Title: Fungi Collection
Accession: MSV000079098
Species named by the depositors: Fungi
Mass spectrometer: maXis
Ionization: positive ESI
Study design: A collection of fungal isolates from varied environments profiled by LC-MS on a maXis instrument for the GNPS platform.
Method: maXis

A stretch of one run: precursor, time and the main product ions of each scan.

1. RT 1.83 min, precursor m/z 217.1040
mz;rel_int
90.9837;10
97.9958;43
98.9868;9
99.9922;6
106.9988;73
107.9954;9
108.9972;14
109.9989;9
115.9698;6
116.0047;78
117.0022;25
118.0021;15
118.9984;5
125.0083;8
136.9995;100
137.1006;5
137.9971;20
138.9983;5
139.9953;10
140.0115;11
140.9955;11
146.0061;75
147.0038;28
148.0022;11
159.0111;21
176.0034;15
177.0049;9
178.0073;6

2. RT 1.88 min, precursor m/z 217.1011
mz;rel_int
97.9948;36
98.9908;12
99.9873;9
107.0000;48
107.9969;12
108.9907;8
109.9907;4
116.0053;100
116.9994;14
118.0001;4
125.0091;9
128.0129;5
134.9849;4
136.9993;61
137.9996;9
138.9913;4
140.0075;19
140.9971;11
143.9765;7
146.0052;44
147.0041;24
147.9989;5
155.0116;7
159.0074;12
176.0046;12
176.9993;13
177.9985;5
217.1042;6

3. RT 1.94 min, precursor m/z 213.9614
mz;rel_int
90.9859;3
97.9940;31
98.9930;6
99.9884;5
106.9978;32
107.9998;4
108.9881;4
116.0051;49
117.0046;7
125.0111;6
136.9997;100
137.9962;26
138.9970;3
146.0052;80
147.0034;12
176.0092;25
177.0027;7

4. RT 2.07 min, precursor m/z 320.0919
mz;rel_int
116.9594;5
125.1220;7
134.9782;13
137.0144;5
162.9715;100
163.9727;8
164.9732;15
180.9824;34
181.9832;4
182.9850;8
184.9692;5
198.9958;12
199.9978;7
240.9833;44
241.9928;8
242.9901;12
243.9815;6
244.9507;5
258.9832;7

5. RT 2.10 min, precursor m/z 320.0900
mz;rel_int
147.9414;5
162.9723;100
164.9655;15
165.9651;4
180.9857;46
182.9734;5
192.9596;5
204.0191;6
240.9883;34
241.9951;12
242.9765;5
243.9639;6

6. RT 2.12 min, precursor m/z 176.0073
mz;rel_int
89.9802;3
90.9854;4
97.9947;35
98.9936;11
99.9897;6
106.9985;100
107.9994;5
108.9937;14
116.0056;90
117.0055;14
118.0019;3
118.9411;3
125.0102;11
136.9996;67
138.0011;7
139.9976;4
146.0072;79
147.0028;15
147.9954;3
158.9966;5

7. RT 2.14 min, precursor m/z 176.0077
mz;rel_int
55.0606;3
90.9815;6
97.9951;33
98.9895;4
99.9900;7
106.9995;75
107.9957;8
108.9970;5
111.9711;3
116.0057;100
117.0005;13
125.0062;8
137.0005;91
137.9971;12
138.9962;3
140.0049;3
146.0068;100
147.0076;11
148.0110;3
156.9653;4

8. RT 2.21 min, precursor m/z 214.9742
mz;rel_int
97.9943;15
98.9919;5
107.0006;52
107.9958;6
108.9961;4
115.9248;4
116.0043;44
117.0026;5
125.0077;9
126.0087;4
136.9392;4
136.9630;4
137.0005;89
137.9957;13
138.9920;5
146.0065;100
147.0009;16
148.0017;4
156.9630;4
157.0051;4
176.0022;32
177.0056;8

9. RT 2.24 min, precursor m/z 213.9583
mz;rel_int
90.9781;6
97.9621;4
97.9939;15
106.9998;28
107.9969;3
108.9925;6
116.0060;33
117.0061;6
125.0098;7
137.0002;68
137.9989;12
139.0027;4
146.0064;100
147.0057;11
176.0055;21
177.0051;8
193.0781;4

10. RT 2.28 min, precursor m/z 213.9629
mz;rel_int
97.9960;21
99.9887;4
106.9997;31
108.9956;4
116.0027;41
117.0050;4
125.0131;10
137.0007;69
137.9998;13
138.9911;6
146.0059;100
147.0100;7
155.0080;5
176.0072;27
176.9987;5
194.0880;3

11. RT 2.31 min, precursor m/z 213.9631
mz;rel_int
89.9800;4
97.9940;26
98.9969;8
106.9993;30
107.9977;3
116.0052;57
117.0002;8
125.0156;11
134.9771;4
136.8258;4
137.0007;63
137.9977;10
138.0293;4
146.0059;100
147.0038;15
172.1002;4
176.0110;31
177.0025;10

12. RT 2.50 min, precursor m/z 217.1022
mz;rel_int
97.9931;14
98.9909;10
99.9867;11
106.9997;33
107.9988;9
108.9902;10
110.0128;5
116.0050;42
117.0055;10
125.0069;11
137.0011;76
137.9992;14
138.9943;7
140.0056;10
140.9949;5
146.0076;100
147.0024;15
147.9998;5
159.0117;9
170.9844;4
176.0036;16
177.0029;17
217.1052;12

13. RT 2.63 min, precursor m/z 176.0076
mz;rel_int
89.9791;8
97.9940;60
98.9917;19
99.9895;4
101.0006;9
106.9996;86
107.9962;29
108.9931;10
109.9943;6
116.0052;75
116.9664;4
117.0063;15
118.0027;4
125.0124;8
126.0126;11
137.0010;55
137.0443;3
137.9969;20
138.9465;4
139.0427;7
146.0062;100
147.0053;17
155.0115;4
156.9683;6

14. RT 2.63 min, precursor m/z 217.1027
mz;rel_int
90.9815;6
97.9956;21
98.9889;6
99.9849;7
106.9999;41
107.9969;7
108.9915;7
116.0051;45
116.9999;17
120.9848;10
122.9880;8
125.0090;8
125.9717;12
136.9998;75
137.9988;14
138.9476;6
138.9934;13
140.0186;12
140.9970;11
143.9766;6
146.0068;100
147.0016;32
148.0020;6
159.0037;15
176.0032;29
176.9949;7
178.0119;11

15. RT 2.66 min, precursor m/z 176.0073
mz;rel_int
77.0453;3
97.9942;49
98.9953;5
99.9888;5
101.0043;4
106.9995;100
107.9947;6
116.0059;91
117.0001;5
125.0089;12
136.9992;64
137.9974;24
138.9979;5
146.0061;64
147.0029;18
148.0021;5

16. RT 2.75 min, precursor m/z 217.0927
mz;rel_int
97.9932;30
98.9941;11
107.0016;44
107.9970;8
108.9913;11
116.0061;50
117.0030;16
118.0059;6
120.9925;8
136.9994;100
138.0002;24
139.0008;10
140.0124;9
140.9986;14
141.8687;8
146.0081;89
147.0043;44
148.0054;18
158.9996;6
167.0563;6
176.0083;10
176.9991;7
177.0150;22

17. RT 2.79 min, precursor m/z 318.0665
mz;rel_int
116.9690;7
162.9717;100
164.9641;10
180.9814;44
181.9888;9
227.0492;5
240.9822;22
241.9903;9
242.9742;10
259.0014;7
260.0880;9
263.0118;10
273.0163;5
276.0859;6
299.0760;5
303.0355;5

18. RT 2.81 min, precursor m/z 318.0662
mz;rel_int
134.9840;4
162.9736;100
163.9754;10
164.9726;4
180.9828;41
181.9956;3
186.0490;4
198.9983;5
222.0275;5
231.0723;4
240.9872;34
241.9840;4
242.9698;4
243.0348;5
250.0221;5
258.9937;7
260.0717;6
262.9927;4
273.0217;4
301.1479;4

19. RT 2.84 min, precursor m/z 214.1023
mz;rel_int
95.0061;5
97.9969;20
99.9883;5
106.9981;25
107.9921;5
116.0049;45
117.0119;6
125.0063;6
136.9993;100
137.9992;11
146.0061;70
147.0056;14
155.0064;11
172.1005;11
176.0074;44
176.9923;7
177.0101;10

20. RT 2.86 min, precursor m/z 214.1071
mz;rel_int
90.9829;8
97.9943;8
107.0006;28
107.9983;12
112.0746;6
116.0053;64
117.0034;5
125.0099;12
137.0002;65
138.0022;5
138.9914;5
146.0068;100
147.0076;16
148.0101;5
172.0943;9
176.0085;44
177.0070;4
214.1063;4

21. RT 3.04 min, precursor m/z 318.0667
mz;rel_int
134.9788;5
162.9727;100
163.9680;5
180.9800;35
203.0668;13
204.0206;8
222.0483;11
231.0589;8
240.0388;9
240.9883;53
241.0908;5
241.9701;5
242.0713;8
257.0317;6
257.0583;12
259.0031;8
260.0933;5
262.9970;5
303.0468;17
305.0580;7
318.0711;9

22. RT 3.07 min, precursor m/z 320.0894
mz;rel_int
134.9754;13
162.9735;100
163.9742;9
164.9630;11
166.0438;8
175.0299;6
180.9850;43
191.0770;17
213.0504;9
219.0517;12
231.0632;13
232.0760;6
240.0042;8
240.9876;32
241.9980;11
242.0349;7
242.0751;10
242.9820;9
243.0611;10
258.9930;6
260.0737;9
261.0681;9
263.0543;8
269.0385;12
272.1010;6
287.0344;8
303.0413;6
305.0640;16

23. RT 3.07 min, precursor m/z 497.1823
mz;rel_int
209.0555;5
272.0803;5
323.0805;6
362.0688;4
362.1118;21
363.0694;8
363.1141;17
364.1275;7
416.0591;5
417.1910;8
418.1772;5
419.1743;100
420.1821;49
421.1554;6
423.0641;5

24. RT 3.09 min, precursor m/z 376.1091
mz;rel_int
163.0759;5
177.0900;23
207.0994;10
222.0499;8
238.0979;18
239.1159;8
240.0459;14
248.0745;5
254.0641;8
256.0979;16
259.0226;6
269.1295;7
283.0717;18
283.1469;12
295.1859;5
298.0963;26
299.0714;5
299.1069;10
300.0664;8
300.0908;14
301.0864;10
302.0845;10
303.0753;5
316.1009;100
317.1048;21
318.0893;13
334.0358;6
376.1096;16

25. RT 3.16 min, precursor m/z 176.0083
mz;rel_int
89.9824;5
90.9853;7
97.9942;40
98.9917;8
99.9885;4
101.0049;4
106.9997;100
107.9964;5
108.9981;5
116.0052;75
117.0037;7
118.0110;3
125.0117;10
127.8260;3
137.0003;52
137.9996;11
146.0058;68
147.0043;16

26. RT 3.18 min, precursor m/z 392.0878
mz;rel_int
165.0582;5
193.0491;18
196.9980;6
198.1101;28
211.0682;15
215.0032;5
218.0464;10
229.0778;13
236.0583;84
237.0637;10
254.0660;73
255.0738;9
256.0508;6
272.0787;69
273.0877;11
290.0911;30
291.0968;6
314.0705;56
315.0127;6
315.0631;8
315.0847;14
316.0685;8
332.0824;100
333.0830;8
334.0791;6
350.0880;11
350.0941;11
392.0854;4

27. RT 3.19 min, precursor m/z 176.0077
mz;rel_int
89.9795;6
90.9802;4
97.9945;66
98.9939;7
101.0049;6
106.9094;3
106.9999;67
107.9926;7
108.9932;4
116.0053;100
117.0087;13
118.0046;3
125.0132;11
126.0047;4
127.0151;4
137.0010;65
138.0008;8
138.9977;6
146.0066;53
147.0064;15
155.0024;3

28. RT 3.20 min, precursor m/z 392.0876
mz;rel_int
101.0026;6
124.9901;7
125.0210;7
140.9747;5
152.9846;7
153.0892;7
193.0523;17
198.1129;42
211.0655;12
229.0709;13
236.0580;92
237.0618;7
254.0698;99
255.0734;12
256.0583;6
260.0587;5
272.0797;90
273.0857;15
290.0913;46
291.0948;7
292.0899;5
314.0735;98
315.0770;18
332.0824;100
333.0323;10
333.0873;11
334.0822;13
350.0944;26

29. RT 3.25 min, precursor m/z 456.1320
mz;rel_int
153.0895;4
173.9541;5
174.9683;5
180.1028;4
184.9607;6
198.1103;15
202.9596;6
216.0442;5
220.9758;29
222.9724;10
230.9689;17
232.9668;10
234.0467;4
242.0221;11
259.0579;12
260.0336;38
261.0370;5
262.0321;16
270.0320;9
272.0273;8
278.0456;60
279.0475;7
280.0455;24
288.0392;21
290.0390;9
400.0660;9
402.0686;6
456.1314;100

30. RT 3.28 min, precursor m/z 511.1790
mz;rel_int
122.9751;4
193.0560;6
196.9794;6
198.1069;6
211.0557;6
218.0428;5
220.0942;8
221.0885;7
236.0578;44
237.0638;14
253.9751;4
254.0700;53
255.0730;9
259.0530;7
272.0796;45
273.0761;5
290.0892;25
297.0985;4
408.1801;4
419.1733;4
433.0196;4
433.0622;7
433.1643;100
434.1706;35
435.1565;8
435.1648;7
451.1718;38
452.1703;8

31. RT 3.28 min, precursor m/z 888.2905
mz;rel_int
236.0449;5
254.0720;8
272.0819;6
290.0784;10
433.1622;100
434.0482;4
434.1639;26
435.1643;8
438.0282;6
451.1713;23
452.1469;6
452.1883;5
454.9975;4
456.0210;6
477.0613;5
483.0344;7
515.0917;5
580.5639;5
630.2162;7
630.2650;6
631.2077;5
631.2758;6
691.1673;12
693.1805;11
709.1475;6
709.1891;7
710.2087;9
711.1791;11

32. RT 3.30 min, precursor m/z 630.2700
mz;rel_int
211.0619;3
236.0590;31
237.0598;5
254.0687;29
255.0734;7
259.0654;4
272.0783;33
273.0859;5
290.0918;16
291.0756;5
320.0834;3
391.1485;3
415.1219;4
416.1344;4
433.1644;100
434.1618;29
435.1723;7
451.1735;39
452.1827;7

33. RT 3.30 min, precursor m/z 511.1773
mz;rel_int
140.9826;4
193.0415;7
196.9930;4
212.0609;5
220.0869;6
229.0701;4
236.0594;35
237.0542;4
247.0810;3
254.0663;34
255.0661;4
259.0605;9
272.0800;48
273.0773;3
290.0866;22
291.0966;3
315.0758;5
332.0898;3
338.0940;4
358.0419;3
380.1440;4
409.1461;4
415.1595;4
433.1631;100
434.1579;16
435.1723;5
451.1741;23
452.1729;5

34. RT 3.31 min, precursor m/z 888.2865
mz;rel_int
236.0631;12
254.0551;9
272.0842;10
278.0383;7
419.1802;6
433.1645;100
434.1671;36
438.0220;6
439.0100;6
451.1768;26
452.1770;18
455.0220;7
458.0237;7
466.0228;6
494.0778;5
495.0597;13
497.0756;8
513.0848;6
515.1014;5
630.2661;15
631.2662;5
691.1462;11
691.1988;12
692.2039;9
693.1692;8
709.1974;12
711.1021;6
711.1672;5

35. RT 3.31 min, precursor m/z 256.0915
mz;rel_int
116.0084;48
140.9744;23
161.0550;38
169.0655;40
178.9509;37
178.9880;32
179.9960;21
185.0555;36
191.0733;39
196.9997;23
197.9952;23
198.0165;43
198.1098;34
211.0517;42
217.0516;23
217.0907;25
226.0878;61
229.0758;34
236.0644;74
237.0427;35
241.0401;57
244.0350;63
254.0683;100

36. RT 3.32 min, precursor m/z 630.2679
mz;rel_int
193.0546;4
236.0582;18
237.0588;4
254.0690;32
259.0454;4
259.0665;4
272.0820;38
273.0862;6
290.0908;23
291.0991;4
320.0808;4
392.1525;3
433.1624;100
434.1676;36
435.1608;6
435.1740;8
451.1743;29
452.1745;7

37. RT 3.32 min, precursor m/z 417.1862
mz;rel_int
158.9532;8
168.9487;5
201.9530;6
204.9529;6
220.0938;100
220.9696;18
221.0922;10
222.0976;7
222.9683;13
230.9687;8
232.9632;5
259.0519;5
278.0374;7
280.0484;8
280.9766;12
282.9716;11
320.0748;5
323.1850;6
337.0464;9
338.0333;11
339.0311;19
340.0232;6
340.0336;9
355.0481;6
356.0532;6
357.0305;4
363.1054;5
377.1717;5

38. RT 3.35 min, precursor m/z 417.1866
mz;rel_int
220.0941;100
220.9791;13
221.0938;10
222.9715;8
230.9718;6
232.9637;7
236.0368;5
254.0703;5
256.1045;6
259.0608;7
263.0111;4
280.9814;4
282.9669;7
296.0541;5
304.1039;5
316.1242;6
320.0808;5
323.1357;4
337.0393;11
338.0401;11
339.0449;6
340.0316;6
341.0191;8
342.0302;5
356.0522;5
357.0616;4
362.1050;5
417.1890;14

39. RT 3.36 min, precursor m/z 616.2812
mz;rel_int
198.1068;3
304.0725;3
304.1070;9
305.0760;5
305.1093;5
322.1163;8
323.1745;4
360.1153;3
361.1185;5
362.1300;6
374.1618;4
399.1684;5
400.1788;4
417.1844;100
418.1892;45
419.1807;63
420.1829;12
421.1776;4
435.2120;5

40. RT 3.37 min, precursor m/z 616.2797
mz;rel_int
304.0988;6
322.1122;14
323.0998;4
324.0939;5
361.1095;8
362.1202;5
389.1947;3
399.1618;5
417.1839;100
418.1855;44
419.1776;56
420.1820;14
421.1599;3
421.1889;3
435.1848;4

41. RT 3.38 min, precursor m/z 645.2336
mz;rel_int
162.0948;9
198.1127;6
254.0812;5
256.8515;6
259.0609;7
278.9886;6
301.7164;6
336.0116;14
336.0606;7
337.0126;7
337.1130;8
359.0333;7
374.0647;8
390.0724;8
392.0652;78
393.0720;11
394.0543;5
405.1389;6
407.1128;11
431.1202;12
432.1075;6
433.1320;8
447.1249;11
448.1340;60
449.1304;100
450.1356;17
451.1285;37
452.1328;17

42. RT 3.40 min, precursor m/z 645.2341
mz;rel_int
259.0564;5
334.9965;5
336.0042;10
337.0058;5
346.0174;7
350.0512;8
374.0603;6
375.0647;9
389.1124;6
390.0767;5
391.0800;7
392.0645;68
393.0728;28
394.0748;7
395.0541;6
407.1199;6
413.1006;8
415.0932;8
419.0956;5
431.1160;13
433.1364;7
446.1348;8
447.1456;11
448.1289;100
449.1337;77
450.1428;18
451.1389;26
452.1393;6

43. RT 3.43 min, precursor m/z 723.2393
mz;rel_int
242.0784;5
259.0490;5
290.1012;6
333.0374;6
350.0274;11
374.0641;10
390.0724;10
391.0617;12
392.0639;77
393.0526;9
433.1545;6
446.1256;12
447.1142;6
448.1292;100
449.1335;35
450.1375;16
461.1436;6
465.1557;6
524.1832;6
526.1077;16
526.1440;18
527.0996;8
527.2753;6
528.0867;6
528.1348;6
558.0839;6
645.2288;12
646.2209;6

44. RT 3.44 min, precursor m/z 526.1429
mz;rel_int
259.0607;13
280.0471;9
293.9959;8
315.0120;7
317.0368;5
322.0544;5
332.0435;5
333.0055;5
333.9978;7
334.9945;5
335.9987;28
337.0027;5
337.0139;8
345.0117;13
350.0567;8
351.0390;6
363.0263;6
374.0639;11
375.0448;5
390.0624;11
391.0572;8
392.0668;68
393.0735;24
446.1257;8
447.1154;6
448.1274;100
449.1294;33
450.1223;7

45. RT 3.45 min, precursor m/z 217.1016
mz;rel_int
97.9953;12
98.9926;6
99.9856;11
106.9977;26
107.9880;6
108.0027;11
108.9942;5
116.0048;32
117.0064;11
118.0009;8
122.9798;6
125.0159;17
126.0049;13
137.0015;91
137.9963;6
138.9947;17
140.0153;6
140.9975;13
146.0059;100
147.0058;22
148.0014;12
176.0080;30
176.9894;10
177.0094;16
200.9878;5
217.1014;22

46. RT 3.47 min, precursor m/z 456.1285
mz;rel_int
121.1402;9
196.0960;13
198.1107;73
199.1201;10
226.9484;12
236.0505;11
240.9518;12
240.9778;10
254.0711;13
259.0578;100
260.0622;15
272.0834;12
280.0192;12
290.0496;9
290.0822;8
297.0049;11
303.0229;9
314.0665;20
318.0679;10
321.0336;11
332.0912;14
333.0302;10
335.0392;10
375.0470;11
376.0101;9
376.0439;22
377.0444;9
381.0407;36

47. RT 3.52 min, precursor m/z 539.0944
mz;rel_int
187.1007;8
259.0298;9
259.0608;14
260.0620;11
281.0420;100
282.0504;20
299.0420;10
300.0522;8
474.0821;8
489.2843;8
537.2300;6

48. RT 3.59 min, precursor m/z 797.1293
mz;rel_int
259.0592;100
260.0618;23
281.0384;14
282.0446;3
297.0068;15
298.0027;3
315.0172;13
316.0187;4
319.0088;3
333.0299;17
334.0315;7
351.0410;6
407.0612;29
408.0652;6
536.0820;11
536.5875;6
537.0795;5
537.5819;3
539.0844;4
555.0507;8
556.0547;4
573.0726;20
574.0707;7

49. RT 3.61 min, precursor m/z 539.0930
mz;rel_int
259.0519;7
281.0381;100
282.0395;12
283.0269;4
299.0503;6
300.0184;3
300.0424;4
456.7239;4

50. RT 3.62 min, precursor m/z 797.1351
mz;rel_int
259.0583;100
260.0637;22
281.0418;12
282.0367;5
297.0048;20
299.0535;3
315.0190;18
316.0145;4
333.0257;23
334.0344;4
351.0350;12
407.0567;29
408.0625;9
416.0720;5
536.0906;15
536.5828;9
537.0854;7
537.5747;4
555.0603;10
556.0632;7
557.0786;4
573.0741;21
574.0662;5
575.0746;3

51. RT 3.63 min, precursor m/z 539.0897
mz;rel_int
208.0275;6
259.0558;10
260.0639;11
281.0413;100
282.0355;16
297.1707;4
298.0190;4
299.0535;19
461.2451;4
462.2654;6
480.0897;6
